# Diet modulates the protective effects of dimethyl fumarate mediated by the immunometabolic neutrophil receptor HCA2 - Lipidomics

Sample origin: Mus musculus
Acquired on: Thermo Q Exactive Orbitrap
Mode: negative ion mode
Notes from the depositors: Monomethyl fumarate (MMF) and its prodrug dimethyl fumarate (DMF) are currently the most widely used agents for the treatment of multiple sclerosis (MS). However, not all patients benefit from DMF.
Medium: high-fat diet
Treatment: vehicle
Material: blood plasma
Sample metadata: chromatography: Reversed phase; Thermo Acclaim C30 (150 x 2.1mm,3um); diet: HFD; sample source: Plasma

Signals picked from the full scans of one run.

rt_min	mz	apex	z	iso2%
9.98	938.535	2.1e5	1	-
9.98	1006.524	1.6e5	-	-
9.98	1642.116	1.0e5	-	-
9.98	405.190	9.8e4	-	-
10.04	848.546	5.2e5	1	-
10.09	948.556	8.1e5	1	-
10.09	1584.162	6.4e5	1	55
10.09	762.567	5.1e5	1	-
10.09	1016.542	3.7e5	-	-
10.09	1580.165	3.5e5	1	-
10.09	930.624	3.1e5	-	-
10.09	1088.526	1.9e5	-	-
10.09	1571.143	1.5e5	-	-
10.09	1560.130	1.3e5	-	-
10.16	1611.180	6.1e5	-	-
10.16	1626.173	5.8e5	1	-
10.16	1622.173	5.4e5	1	-
10.16	1588.157	4.4e5	-	-
10.16	1020.538	4.1e5	1	-
10.16	1516.111	4.0e5	1	45
10.16	1606.182	4.0e5	1	-
10.16	1691.175	3.7e5	1	-
10.16	1679.165	3.4e5	-	-
10.16	786.532	3.1e5	-	-
10.16	1694.164	3.1e5	-	-
10.16	1596.158	3.0e5	1	-
10.16	910.577	2.7e5	-	-
10.16	1675.177	2.5e5	-	-
10.16	858.528	2.4e5	-	-
10.16	1759.159	2.3e5	-	-
10.16	826.598	2.2e5	-	-
10.16	1762.147	2.1e5	1	-
10.16	1600.156	1.8e5	1	-
10.16	860.604	1.5e5	-	-
10.16	1700.188	1.5e5	-	-
10.16	1743.161	1.5e5	1	-
10.16	1815.145	1.2e5	-	-
10.16	702.545	1.0e5	-	-
10.16	1520.110	9.4e4	-	-
10.16	966.560	8.7e4	-	-
10.22	974.572	6.9e5	1	-
10.22	858.489	5.9e5	-	-
10.22	293.176	5.3e5	-	-
10.22	1058.555	4.3e5	1	-
10.22	1532.105	4.1e5	1	50
10.22	1042.560	3.8e5	1	-
10.22	1665.185	2.9e5	-	-
10.22	1732.166	2.2e5	1	-
10.22	1032.539	1.6e5	1	-
10.22	833.557	1.5e5	-	-
10.22	1110.549	1.4e5	-	-
10.22	845.568	1.0e5	-	-
10.27	752.525	5.6e5	-	-
10.27	1718.171	2.3e5	-	-
10.27	817.520	2.0e5	-	-
10.27	1784.170	2.0e5	-	-
10.32	1688.185	6.6e5	1	-
10.32	1650.183	5.3e5	1	47
10.32	361.163	4.0e5	-	-
10.32	1756.172	3.8e5	-	-
10.32	895.582	3.0e5	-	-
10.32	1663.174	2.9e5	-	-
10.32	1646.172	2.5e5	1	-
10.38	802.619	5.9e5	-	-
10.38	906.622	5.4e5	1	-
10.38	868.565	5.1e5	1	-
10.38	844.594	4.8e5	-	-
10.38	1677.181	4.7e5	1	-
10.38	922.619	3.8e5	-	-
10.38	955.555	3.2e5	-	-
10.38	2447.739	3.1e5	-	-
10.38	1816.118	2.9e5	-	-
10.38	1582.114	2.7e5	-	-
10.38	1745.164	2.6e5	1	-
10.38	1624.190	2.1e5	-	-
10.38	1818.119	1.8e5	-	-
10.38	1814.147	1.6e5	-	-
10.38	1789.151	1.2e5	1	-
10.43	1748.128	5.4e5	1	-
10.43	822.587	3.2e5	-	-
10.43	1577.151	2.8e5	-	-
10.43	2515.730	2.7e5	1	-
10.43	2346.708	2.4e5	1	-
10.43	2413.700	2.0e5	-	-
10.43	543.442	1.6e5	-	-
10.43	2422.737	1.0e5	-	-
10.49	1706.156	7.3e5	1	-
10.49	1535.176	6.0e5	1	-
10.49	1674.110	5.4e5	-	-
10.49	892.535	5.2e5	-	-
10.49	1548.156	5.1e5	1	36
10.49	1588.149	4.4e5	1	-
10.49	1774.144	2.9e5	1	-
10.49	1559.111	1.9e5	-	-
10.49	1572.155	1.9e5	1	-
10.49	1076.531	1.7e5	-	-
10.49	1643.167	1.4e5	-	-
10.49	2504.693	1.1e5	-	-
10.49	2534.713	1.1e5	-	-
10.49	755.579	1.1e5	-	-
10.55	1584.118	5.1e5	-	-
10.55	728.524	4.5e5	-	-
10.55	1586.129	3.7e5	-	-
10.55	2397.734	3.6e5	1	-
10.55	2466.725	3.2e5	-	-
10.55	1574.171	2.9e5	1	-
10.55	1603.168	2.6e5	-	-
10.55	1562.130	2.2e5	1	-
10.55	1599.176	1.6e5	-	-
10.55	2425.726	9.0e4	-	-
10.61	750.541	7.1e5	1	-
10.61	2459.694	7.1e5	-	-
10.61	745.504	6.2e5	1	-
10.61	1008.540	5.1e5	-	-
10.61	821.566	4.0e5	-	-
10.61	886.582	3.6e5	-	-
10.61	1626.174	3.6e5	-	-
10.61	1578.163	3.4e5	-	-
10.61	950.507	2.6e5	-	-
10.61	2529.690	2.5e5	-	-
10.61	1628.179	2.4e5	-	-
10.61	1646.149	2.3e5	-	-
10.61	2381.689	1.1e5	-	-
10.68	1660.159	7.2e5	1	-
10.68	2417.725	5.5e5	1	105
10.68	820.598	3.3e5	-	-
10.68	1728.143	2.0e5	-	-
10.73	2491.741	6.9e5	-	-
10.73	1750.146	5.7e5	1	-
10.73	2443.737	5.2e5	-	-
10.73	2467.730	3.5e5	-	-
10.79	808.551	5.0e5	1	-
10.79	1604.150	2.2e5	-	-
10.85	274.981	7.4e5	-	-
10.85	855.260	7.0e5	-	-
10.85	795.517	6.9e5	1	-
10.85	801.610	6.9e5	1	-
10.85	871.577	6.8e5	-	-
10.85	1610.139	5.5e5	1	-
10.85	275.092	5.5e5	-	-
10.85	1648.191	5.0e5	1	-
10.85	2499.777	4.6e5	1	94
10.85	1656.156	4.2e5	1	-
10.85	1681.178	3.7e5	-	-
10.85	1674.205	3.4e5	-	-
10.85	896.603	3.2e5	-	-
10.85	984.553	2.0e5	-	-
10.85	2463.755	1.2e5	-	-
10.90	936.598	6.3e5	1	-
10.90	2465.738	2.8e5	-	-
10.90	303.233	2.8e5	-	-
10.90	1811.114	2.4e5	-	-
10.90	1746.188	2.2e5	1	-
10.90	1758.186	1.5e5	1	-
10.96	2609.737	5.1e5	1	-
11.07	2494.752	7.6e5	1	47
11.07	976.526	5.9e5	-	-
11.07	1592.174	5.6e5	-	-
11.12	1616.407	6.6e5	-	-
11.12	1688.191	6.4e5	-	-
11.12	912.593	5.8e5	1	-
11.12	404.298	5.1e5	-	-
11.12	1639.235	5.0e5	-	-
11.12	872.605	4.9e5	1	-
11.12	771.647	4.2e5	-	-
11.12	279.233	4.0e5	-	-
11.12	848.587	3.2e5	-	-
11.12	1557.152	3.0e5	-	-
11.12	2796.551	2.6e5	-	-
11.12	283.264	1.7e5	-	-
11.12	281.852	1.6e5	-	-
11.17	1606.156	7.0e5	1	80
11.17	770.645	4.8e5	-	-
11.17	1660.208	4.6e5	1	72
11.17	404.047	3.7e5	2	-
11.17	960.549	3.7e5	-	-
11.17	2415.782	3.5e5	1	89
11.17	266.972	3.4e5	-	-
11.17	2797.059	3.2e5	-	-
11.17	699.496	3.0e5	-	-
11.17	267.083	2.6e5	-	-
11.17	1762.117	2.6e5	-	-
11.17	1764.118	2.6e5	-	-
11.17	267.314	2.2e5	-	-
11.17	266.861	1.7e5	-	-
11.17	1746.145	1.6e5	-	-
11.17	281.779	1.5e5	-	-
11.20	1529.137	3.1e5	-	-
11.20	274.534	1.3e5	-	-
11.20	274.422	1.0e5	-	-
11.25	901.593	4.4e5	-	-
11.25	736.527	4.1e5	-	-
11.25	581.526	3.9e5	-	-
11.25	1698.187	2.8e5	-	-
11.25	2391.743	2.3e5	1	-
11.25	274.646	1.2e5	-	-
11.30	850.563	6.4e5	1	-
11.30	847.583	6.1e5	-	-
11.30	862.597	5.4e5	-	-
11.30	792.557	3.8e5	-	-
11.30	838.557	3.0e5	-	-
11.30	758.537	2.7e5	-	-
11.30	2460.727	1.5e5	-	-
11.30	1604.180	1.3e5	-	-
11.34	2537.735	6.2e5	1	-
11.34	1129.593	1.9e5	-	-
11.34	1675.148	1.8e5	1	-
11.39	902.517	5.2e5	1	-
11.39	1688.098	4.2e5	1	56
11.39	826.564	3.7e5	1	-
11.39	1649.160	3.5e5	1	66
11.39	2605.725	2.9e5	1	-
11.39	2475.692	2.8e5	-	-
11.39	1757.090	2.4e5	-	-
11.39	1717.142	1.5e5	1	-
11.39	2542.695	1.5e5	-	-
11.39	1767.181	1.3e5	-	-
11.39	2561.736	1.2e5	1	-
11.39	1728.192	8.7e4	-	-
11.39	1903.145	5.6e4	-	-
11.43	1888.133	4.2e5	1	70
11.43	1594.143	3.4e5	1	-
11.43	888.549	3.4e5	1	43
11.43	931.552	3.1e5	1	-
11.43	1776.160	2.5e5	1	82
11.43	970.505	2.4e5	-	-
11.43	1044.513	1.8e5	1	-
11.43	828.577	1.8e5	-	-
11.43	1742.134	1.7e5	1	74
11.43	582.547	1.5e5	-	-
11.43	1769.147	1.4e5	1	-
11.43	2673.714	1.4e5	1	-
11.43	1844.153	1.4e5	1	-
11.43	915.572	1.4e5	-	-
11.43	2741.688	1.1e5	1	-
11.43	1810.115	1.1e5	-	-
11.43	1658.158	8.9e4	-	-
11.43	1835.173	8.1e4	-	-
11.43	816.581	5.6e4	-	-
11.49	892.608	6.1e5	1	-
11.49	876.538	5.7e5	1	-
11.49	990.571	3.4e5	1	-
11.49	1956.121	2.5e5	1	63
11.49	956.540	2.3e5	1	42
11.49	980.585	1.9e5	1	-
11.49	1048.569	1.9e5	-	-
11.49	1112.501	1.7e5	-	-
11.49	1024.526	1.7e5	-	-
11.49	1663.135	1.6e5	-	-
11.49	983.557	1.3e5	-	-
11.49	872.563	1.3e5	-	-
11.49	942.608	1.3e5	-	-
11.49	1010.595	1.2e5	-	-
11.49	1116.560	1.2e5	-	-
11.49	1028.539	1.2e5	-	-
11.49	1837.128	1.0e5	1	-
11.49	1096.527	1.0e5	-	-
11.54	1170.531	5.0e5	1	-
11.54	1058.559	1.8e5	-	-
11.54	815.633	1.2e5	-	-
11.59	792.579	6.9e5	1	-
11.59	780.593	4.0e5	1	-
11.59	1596.121	3.9e5	1	-
11.59	789.615	3.7e5	1	-
11.59	908.597	3.4e5	1	-
11.59	1618.943	3.3e5	1	-
11.59	1664.113	2.4e5	-	-
11.59	1626.206	1.7e5	-	-
11.59	405.190	1.1e5	-	-
11.59	732.558	1.0e5	-	-
11.62	878.516	7.1e5	1	107
11.62	1528.132	6.4e5	1	44
11.62	1802.176	5.6e5	1	-
11.62	946.502	4.3e5	1	-
11.62	934.617	2.9e5	1	-
11.62	1870.165	2.8e5	1	-
11.62	769.560	2.6e5	-	-
11.62	806.613	2.1e5	1	-
11.62	1379.841	1.3e5	-	-
11.62	2520.776	1.1e5	-	-
11.62	2588.762	1.0e5	-	-
11.62	1652.218	1.0e5	1	-
11.68	1646.134	6.8e5	1	52
11.68	1085.575	6.0e5	1	-
11.68	2502.803	3.2e5	1	93
11.68	1714.121	3.2e5	1	-
11.68	818.537	2.4e5	-	-
11.68	1690.208	2.4e5	1	-
11.68	1676.225	2.1e5	1	-
11.68	1654.214	2.0e5	1	82
11.68	1703.243	2.0e5	1	-
11.68	1988.165	1.9e5	1	84
11.68	2569.786	1.7e5	1	-
11.68	1782.109	1.6e5	1	-
11.68	728.561	1.6e5	-	-
11.68	889.584	1.5e5	-	-
11.68	1010.566	1.3e5	-	-
11.68	965.586	1.0e5	-	-
11.68	1758.191	9.2e4	-	-
11.68	2057.156	8.7e4	-	-
11.68	2705.749	7.9e4	-	-
11.68	1033.570	7.6e4	-	-
11.68	1099.590	7.3e4	-	-
11.72	1852.191	8.1e5	1	79
11.72	870.580	5.6e5	1	39
11.72	2528.817	5.3e5	-	-
11.72	1643.204	4.4e5	1	-
11.72	924.635	4.4e5	1	-
11.72	1554.146	4.2e5	1	-
11.72	758.572	4.2e5	1	-
11.72	913.582	4.0e5	-	-
11.72	2620.804	3.8e5	1	64
11.72	1920.178	3.6e5	1	70
11.72	962.611	3.3e5	1	-
11.72	2595.794	3.2e5	1	-
11.72	897.598	3.1e5	-	-
11.72	2664.789	2.9e5	1	-
11.72	2688.785	2.5e5	1	-
11.72	1026.537	2.3e5	1	-
11.72	2639.772	2.0e5	1	87
11.72	2733.772	1.8e5	-	-
11.72	886.584	1.7e5	1	-
11.72	1683.194	1.3e5	-	-
11.72	1744.214	1.2e5	1	81
11.72	2545.783	1.2e5	1	-
11.72	857.699	1.1e5	-	-
11.72	2707.766	1.0e5	1	99
11.72	1751.182	9.9e4	-	-
11.72	1040.553	9.6e4	-	-
11.72	2755.747	7.9e4	-	-
11.79	1472.884	7.1e5	1	36
11.79	1828.189	6.8e5	1	67
11.79	1610.152	5.9e5	1	-
11.79	1896.176	3.7e5	1	66
11.79	1586.151	3.7e5	1	53
11.79	1804.185	3.3e5	1	49
11.79	800.561	3.1e5	-	-
11.79	938.567	2.3e5	-	-
11.79	846.579	2.0e5	-	-
11.79	900.635	1.9e5	-	-
11.79	1094.523	1.7e5	1	-
11.79	1779.177	1.6e5	1	-
11.79	1030.599	1.5e5	1	-
11.79	1002.538	1.4e5	-	-
11.79	940.564	1.4e5	-	-
11.79	1006.555	1.4e5	1	61
11.79	1846.159	1.3e5	1	-
11.79	2731.762	1.2e5	-	-
11.79	2800.754	1.1e5	-	-
11.79	1078.555	1.1e5	-	-
11.79	1819.174	1.0e5	1	-
11.79	1074.540	9.8e4	-	-
11.79	2008.144	7.7e4	-	-
11.79	1162.514	6.7e4	-	-
11.79	1146.545	6.5e4	-	-
11.86	841.647	6.5e5	1	-
11.86	1152.559	5.1e5	1	-
11.86	910.521	3.9e5	1	-
11.86	1872.172	2.2e5	1	48
11.86	978.508	2.1e5	1	-
11.86	1964.165	1.8e5	1	81
11.86	1600.189	1.7e5	1	109
11.86	1098.587	1.3e5	-	-
11.86	2032.154	9.4e4	1	88
11.86	954.568	9.2e4	-	-
11.86	1914.152	9.1e4	1	-
11.86	1674.209	8.7e4	-	-
11.91	1060.572	6.4e5	1	-
11.91	852.575	2.4e5	1	-
11.91	1220.546	2.2e5	1	-
11.91	1627.210	2.1e5	1	-
11.91	1576.190	1.6e5	1	43
11.91	835.607	1.1e5	-	-
11.91	1941.170	1.0e5	1	61
11.91	1288.537	1.0e5	1	-
11.91	991.575	7.9e4	-	-
11.91	983.558	5.6e4	-	-
11.96	704.562	7.1e5	1	9
11.96	906.586	2.6e5	1	-
11.96	686.575	2.4e5	-	-
11.96	878.555	2.4e5	1	-
11.96	832.570	2.3e5	1	-
11.96	1196.546	2.1e5	1	-
11.96	974.572	1.6e5	-	-
11.96	1739.197	1.5e5	-	-
11.96	892.646	1.4e5	-	-
11.96	900.553	1.4e5	1	-
11.96	1645.195	1.2e5	-	-
11.96	1713.180	1.1e5	1	-
11.96	1042.560	9.6e4	-	-
11.96	968.544	8.8e4	-	-
11.96	946.543	8.4e4	-	-
11.96	1050.538	7.9e4	-	-
11.96	1014.531	7.5e4	-	-
11.96	1849.143	6.8e4	-	-
11.96	1118.526	6.3e4	-	-
11.96	1356.523	6.1e4	-	-
11.96	874.611	6.0e4	-	-
12.01	1128.558	3.5e5	1	-
12.01	908.641	3.3e5	1	-
